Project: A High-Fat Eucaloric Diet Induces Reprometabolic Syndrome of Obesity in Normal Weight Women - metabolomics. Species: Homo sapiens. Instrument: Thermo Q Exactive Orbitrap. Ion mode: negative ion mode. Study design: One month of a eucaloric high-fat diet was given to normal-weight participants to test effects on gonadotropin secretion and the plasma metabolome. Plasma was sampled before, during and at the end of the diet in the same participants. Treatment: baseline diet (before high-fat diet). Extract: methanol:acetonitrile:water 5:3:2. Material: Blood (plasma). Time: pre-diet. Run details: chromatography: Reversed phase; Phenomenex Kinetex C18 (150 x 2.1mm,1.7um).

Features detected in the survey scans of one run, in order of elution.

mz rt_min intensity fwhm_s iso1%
489.359 2.55 1.2e5 4 -
443.317 2.56 2.1e5 3 -
361.279 2.56 1.4e5 37 -
290.116 2.56 9.4e4 6 -
240.108 2.56 7.0e4 2 -
185.070 2.56 6.7e4 4 -
214.109 2.57 2.7e5 3 -
124.014 2.57 1.2e5 5 -
174.041 2.57 8.8e4 5 -
139.061 2.57 7.2e4 5 -
205.109 2.57 6.1e4 4 -
215.010 2.57 7.7e4 8 -
139.070 2.57 6.4e4 3 -
491.375 2.57 6.4e4 3 -
185.066 2.57 5.9e4 5 -
157.086 2.58 1.1e5 5 -
853.580 2.58 8.1e4 8 -
340.204 2.58 5.6e4 4 -
413.291 2.58 1.9e5 2 -
313.239 2.58 1.3e5 4 -
481.303 2.58 1.1e5 21 -
461.365 2.58 7.8e4 4 -
399.276 2.59 1.1e5 2 -
392.320 2.61 9.4e4 4 -
347.263 2.61 8.1e4 8 -
526.203 2.61 1.4e5 26 -
146.965 2.61 1.3e5 13 -
136.014 2.61 8.7e4 3 -
218.068 2.61 8.3e4 8 -
129.975 2.61 7.9e4 2 -
125.071 2.61 7.6e4 6 -
161.913 2.61 6.2e4 4 -
633.529 2.62 1.9e5 2 -
116.924 2.62 1.0e5 6 -
178.061 2.63 3.3e5 20 -
224.094 2.63 3.1e5 2 -
176.093 2.63 2.8e5 2 -
197.083 2.63 2.6e5 2 -
117.044 2.63 2.4e5 11 -
111.055 2.63 1.9e5 7 -
93.044 2.63 1.9e5 2 -
192.077 2.63 1.8e5 5 -
170.072 2.63 1.7e5 5 -
217.073 2.63 1.5e5 5 -
152.082 2.63 1.3e5 13 -
265.121 2.63 1.2e5 30 -
147.055 2.63 1.1e5 14 -
162.086 2.63 1.0e5 5 -
77.013 2.63 9.4e4 19 -
296.127 2.63 9.2e4 9 -
208.062 2.63 9.1e4 13 -
126.030 2.63 8.8e4 6 -
108.046 2.63 7.1e4 4 -
224.069 2.63 6.5e4 2 -
671.298 2.63 6.4e4 4 -
201.097 2.63 1.2e5 23 -
215.093 2.63 1.2e5 7 -
259.095 2.63 7.8e4 3 -
214.085 2.63 7.2e4 2 -
635.475 2.64 1.8e5 2 -
295.189 2.64 1.6e5 2 -
273.207 2.64 1.3e5 2 -
353.343 2.64 8.2e4 4 -
94.979 2.64 6.8e4 2 -
85.028 2.66 6.0e4 3 -
243.100 2.67 4.0e5 4 -
251.105 2.67 3.9e5 6 -
240.100 2.67 3.8e5 5 -
115.029 2.67 3.7e5 5 -
218.104 2.67 3.3e5 2 -
201.078 2.67 3.1e5 7 -
321.205 2.67 2.8e5 2 -
230.105 2.67 2.7e5 6 -
661.491 2.67 2.5e5 2 -
299.223 2.67 2.5e5 2 -
257.116 2.67 2.1e5 7 -
280.132 2.67 2.1e5 6 -
232.084 2.67 1.9e5 5 -
129.045 2.67 1.9e5 5 -
389.283 2.67 1.8e5 17 -
268.132 2.67 1.7e5 5 -
242.105 2.67 1.7e5 7 -
349.206 2.67 1.7e5 2 -
162.030 2.67 1.6e5 2 -
236.094 2.67 1.5e5 4 -
337.312 2.67 1.5e5 4 -
290.116 2.67 1.4e5 4 -
149.054 2.67 1.4e5 16 -
147.074 2.67 1.4e5 11 -
227.069 2.67 1.3e5 9 -
172.051 2.67 1.3e5 5 -
185.046 2.67 1.3e5 11 -
267.100 2.67 1.3e5 6 -
263.105 2.67 1.3e5 29 -
245.116 2.67 1.2e5 19 -
267.112 2.67 1.2e5 5 -
246.100 2.67 1.2e5 30 -
285.111 2.67 1.2e5 3 -
141.066 2.67 1.1e5 29 -
192.088 2.67 1.1e5 5 -
535.274 2.67 1.0e5 3 -
317.127 2.67 1.0e5 4 -
335.221 2.67 1.0e5 2 -
154.040 2.67 9.8e4 5 -
419.317 2.67 9.7e4 6 -
313.079 2.67 9.2e4 3 -
211.099 2.67 8.6e4 4 -
256.096 2.67 7.2e4 3 -
205.109 2.67 7.0e4 2 -
191.093 2.67 3.0e5 22 -
239.060 2.67 3.0e5 2 -
203.093 2.67 2.9e5 2 -
226.110 2.67 2.4e5 2 -
241.121 2.67 2.3e5 7 -
195.067 2.67 1.9e5 4 -
199.098 2.67 1.7e5 13 -
389.289 2.67 1.3e5 3 -
439.343 2.67 1.2e5 3 -
319.143 2.67 1.2e5 2 -
135.894 2.67 1.1e5 7 -
162.086 2.67 9.8e4 14 -
221.104 2.67 8.9e4 3 -
231.089 2.67 8.5e4 13 -
258.100 2.67 8.5e4 7 -
296.127 2.67 8.5e4 2 -
495.318 2.67 7.8e4 7 -
136.890 2.68 2.6e5 8 -
421.333 2.69 1.1e5 6 -
511.400 2.69 8.4e4 3 -
161.913 2.69 7.7e4 10 -
511.359 2.69 7.8e4 5 -
112.998 2.69 6.9e4 7 -
194.048 2.69 5.5e4 3 -
174.066 2.70 2.6e5 20 -
292.132 2.70 1.5e5 10 -
137.054 2.70 1.3e5 50 -
213.078 2.70 1.2e5 18 -
124.058 2.70 1.0e5 10 -
144.922 2.70 8.1e4 10 -
113.071 2.70 6.5e4 3 -
168.077 2.70 6.5e4 4 -
69.808 2.71 2.3e5 2 -
581.456 2.71 2.0e5 2 -
329.249 2.71 1.9e5 2 -
753.626 2.71 1.4e5 1 -
67.726 2.71 1.3e5 1 -
337.192 2.71 1.3e5 3 -
87.044 2.71 7.0e4 3 -
429.213 2.71 6.7e4 2 -
361.237 2.71 3.5e5 2 -
419.152 2.71 1.0e5 2 -
209.083 2.71 7.9e4 6 -
463.344 2.72 1.6e5 5 -
364.211 2.72 1.3e5 2 -
467.314 2.72 9.5e4 4 -
116.923 2.73 1.8e5 17 -
256.846 2.73 7.6e4 5 -
373.278 2.74 5.1e4 4 -
290.116 2.74 6.6e4 2 -
125.054 2.75 1.6e5 10 -
201.906 2.75 9.8e4 9 -
489.359 2.75 8.9e4 2 -
131.009 2.75 8.2e4 3 -
184.915 2.75 7.6e4 3 -
232.120 2.75 7.1e4 2 -
453.359 2.75 6.6e4 1 -
160.934 2.76 1.5e5 14 -
92.032 2.76 1.7e5 7 -
176.065 2.76 8.9e4 3 -
84.020 2.76 8.6e4 10 -
103.039 2.76 8.3e4 3 -
192.089 2.76 8.1e4 2 -
284.127 2.76 8.1e4 6 -
256.132 2.76 8.0e4 3 -
258.100 2.76 7.8e4 6 -
215.010 2.76 7.4e4 7 -
106.036 2.77 3.3e5 5 -
124.014 2.77 1.3e5 8 -
392.320 2.77 9.1e4 6 -
102.008 2.77 8.3e4 2 -
106.047 2.77 7.7e4 5 -
253.096 2.77 7.5e4 2 -
392.283 2.78 2.3e5 3 -
614.359 2.78 1.7e5 12 -
790.540 2.78 1.4e5 6 -
617.483 2.78 1.1e5 19 -
491.375 2.78 8.7e4 4 -
194.905 2.78 8.1e4 5 -
207.105 2.78 7.2e4 4 -
403.325 2.78 2.4e5 22 -
392.309 2.79 4.0e5 20 -
389.336 2.79 3.3e5 29 -
509.362 2.79 2.0e5 12 -
557.458 2.79 2.0e5 5 41
375.319 2.79 1.8e5 24 -
536.381 2.79 1.7e5 14 -
377.274 2.79 1.6e5 9 -
587.340 2.79 1.6e5 12 -
688.582 2.79 1.5e5 14 -
375.314 2.79 1.3e5 18 -
864.576 2.79 1.1e5 20 -
795.575 2.79 1.1e5 4 -
669.299 2.79 1.1e5 7 -
414.305 2.79 1.1e5 4 -
474.388 2.79 9.7e4 11 -
724.529 2.79 7.6e4 5 -
157.086 2.79 6.2e4 3 -
101.023 2.80 5.5e4 3 -
433.332 2.80 1.2e5 5 -
87.007 2.81 1.2e5 68 -
517.390 2.81 9.0e4 5 -
415.307 2.81 2.9e5 3 -
203.068 2.81 8.5e4 6 -
296.127 2.81 7.6e4 3 -
367.262 2.82 4.1e5 7 -
116.923 2.82 4.0e5 6 -
687.579 2.82 2.5e5 14 -
768.547 2.82 2.3e5 16 -
299.259 2.82 2.0e5 8 -
366.269 2.82 2.0e5 22 -
594.376 2.82 1.9e5 15 -
657.336 2.82 1.7e5 23 -
785.670 2.82 1.4e5 16 -
401.291 2.82 1.4e5 2 -
97.328 2.82 1.2e5 30 -
387.294 2.82 1.2e5 20 -
146.965 2.82 1.1e5 11 -
481.303 2.82 9.4e4 7 -
868.602 2.82 8.1e4 4 -
93.824 2.82 7.9e4 5 -
535.405 2.82 1.6e5 8 -
521.388 2.82 1.2e5 13 -
218.068 2.82 9.8e4 13 -
220.084 2.82 9.0e4 3 -
671.351 2.83 2.6e5 13 -
853.580 2.83 1.1e5 10 -
85.173 2.83 7.4e4 3 -
751.548 2.83 3.7e5 16 -
612.386 2.83 2.1e5 14 -
598.371 2.83 1.8e5 16 -
612.332 2.83 1.8e5 14 -
473.364 2.83 1.4e5 3 -
137.082 2.83 9.2e4 5 -
96.008 2.84 3.5e5 3 -
98.035 2.84 3.4e5 10 -
777.564 2.84 2.3e5 23 -
671.297 2.84 1.3e5 12 -
834.529 2.84 1.2e5 27 -
212.057 2.84 1.1e5 10 -
94.979 2.84 1.1e5 6 -
144.019 2.84 9.9e4 3 -
192.088 2.84 9.8e4 3 -
121.003 2.84 9.8e4 7 -
141.066 2.84 9.0e4 4 -
101.034 2.84 8.9e4 15 -
205.109 2.84 7.3e4 2 -
100.003 2.84 1.1e5 44 -
230.068 2.84 1.0e5 10 -
168.077 2.85 6.4e4 2 -
171.138 2.86 7.7e4 4 -
167.020 2.86 1.0e5 4 -
112.039 2.86 7.6e4 2 -
211.082 2.86 6.4e4 3 -
473.385 2.87 3.0e5 13 -
248.080 2.87 2.0e5 7 -
779.574 2.87 2.0e5 13 40
794.571 2.87 1.8e5 24 -
701.541 2.87 1.6e5 13 -
535.352 2.87 1.3e5 7 -
672.353 2.87 1.3e5 11 -
898.492 2.87 1.2e5 11 -
85.173 2.87 8.6e4 5 -
724.529 2.87 8.3e4 2 -
835.533 2.87 6.9e4 3 -
136.014 2.87 1.5e5 6 -
256.095 2.87 1.0e5 11 -
201.097 2.87 9.0e4 6 -
209.058 2.87 8.9e4 6 -
253.096 2.87 8.6e4 6 -
145.038 2.87 8.2e4 3 -
128.024 2.87 7.4e4 3 -
114.948 2.87 7.1e4 2 -
133.040 2.88 3.1e5 26 -
375.269 2.88 1.8e5 27 -
235.074 2.88 1.2e5 8 -
245.116 2.88 1.2e5 8 -
290.116 2.88 1.0e5 4 -
163.098 2.88 1.0e5 4 -
182.950 2.88 9.4e4 9 -
190.109 2.88 8.3e4 4 -
298.157 2.88 7.8e4 7 -
171.102 2.88 7.6e4 2 -
597.369 2.88 4.0e5 14 -
593.374 2.88 3.6e5 31 -
534.354 2.88 2.9e5 27 -
415.322 2.88 8.6e4 2 -
765.556 2.88 8.0e4 3 -
861.550 2.89 1.5e5 20 -
389.343 2.89 9.6e4 7 -
163.025 2.89 7.3e4 5 -
270.111 2.89 1.4e5 30 -
207.088 2.89 8.5e4 6 -
309.174 2.89 8.4e4 6 -
341.270 2.90 1.4e5 3 -
117.932 2.90 1.2e5 2 -
186.041 2.90 1.1e5 15 -
106.003 2.90 9.3e4 6 -
613.384 2.90 8.8e4 8 -
215.094 2.90 8.8e4 4 -
141.019 2.90 1.2e5 6 -
118.003 2.90 1.2e5 7 -
144.019 2.90 1.0e5 3 -
535.407 2.91 1.4e5 15 -
717.528 2.91 1.3e5 24 -
277.185 2.91 9.2e4 22 -
362.286 2.92 2.1e5 12 -
94.979 2.92 1.0e5 5 -
189.041 2.92 8.9e4 6 -
329.288 2.93 3.1e5 14 -
716.524 2.93 2.8e5 20 -
451.326 2.93 2.0e5 9 -
551.363 2.93 1.8e5 18 -
752.554 2.93 1.4e5 12 -
445.333 2.93 1.1e5 4 -
117.931 2.93 1.1e5 12 -
669.299 2.93 8.3e4 5 -
465.307 2.93 8.0e4 3 -
207.105 2.93 7.3e4 2 -
116.914 2.93 7.9e4 5 -
193.072 2.94 2.4e5 3 -
249.089 2.94 2.2e5 7 -
276.100 2.94 2.2e5 5 -
154.061 2.94 1.7e5 65 -
212.069 2.94 1.5e5 13 -
296.127 2.94 1.4e5 2 -
268.095 2.94 1.4e5 15 -
203.104 2.94 1.4e5 23 -
265.096 2.94 1.3e5 7 -
137.939 2.94 1.3e5 46 -
418.344 2.94 1.1e5 13 -
367.358 2.94 1.1e5 8 -
317.127 2.94 1.1e5 4 -
139.061 2.94 9.9e4 8 -
236.094 2.94 9.8e4 4 -
724.529 2.94 9.7e4 2 -
392.320 2.94 8.8e4 6 -
168.077 2.94 8.4e4 2 -
116.940 2.94 7.9e4 4 -
326.188 2.94 2.4e5 33 -
778.573 2.94 1.6e5 18 -
786.673 2.94 9.0e4 6 -
591.464 2.94 8.9e4 3 -
206.076 2.94 7.8e4 14 -
862.554 2.94 6.6e4 3 -
94.028 2.95 1.2e5 15 -
185.027 2.95 9.9e4 26 -
587.340 2.95 9.4e4 4 -
417.341 2.95 4.0e5 15 -
265.148 2.95 3.7e5 30 -
807.604 2.95 3.3e5 2 51
495.318 2.95 2.2e5 2 -
663.507 2.95 1.8e5 2 64
613.561 2.95 1.8e5 6 47
65.171 2.95 1.8e5 2 -
65.059 2.95 1.5e5 3 -
448.352 2.95 1.5e5 16 -
411.348 2.95 1.5e5 3 -
886.554 2.95 1.2e5 12 -
517.390 2.95 1.1e5 5 -
536.381 2.95 7.8e4 2 -
533.455 2.96 4.0e5 2 50
315.254 2.96 3.4e5 2 -
374.282 2.96 1.6e5 2 -
353.282 2.96 1.3e5 2 -
143.107 2.96 7.6e4 3 -
573.453 2.97 1.8e5 3 -
194.049 2.97 1.6e5 20 -
473.364 2.97 1.5e5 7 -
423.349 2.97 1.1e5 4 -
559.471 2.97 3.0e5 2 -
253.121 2.98 2.5e5 8 -
164.065 2.98 2.2e5 8 -
108.046 2.98 1.4e5 27 -
269.116 2.98 1.4e5 12 -
84.019 2.98 1.4e5 17 -
265.121 2.98 1.3e5 10 -
317.226 2.98 1.2e5 2 -
393.312 2.98 1.2e5 2 -
292.132 2.98 1.2e5 3 -
192.088 2.98 1.2e5 5 -
203.068 2.98 9.2e4 3 -
239.069 2.98 8.9e4 8 -
190.109 2.98 8.5e4 2 -
125.034 2.98 2.9e5 24 -
131.009 2.98 2.4e5 3 -
158.975 2.98 2.2e5 21 -
217.084 2.98 1.7e5 6 -
112.998 2.98 1.3e5 16 -
77.013 2.98 1.0e5 5 -
349.236 2.99 3.9e5 3 -
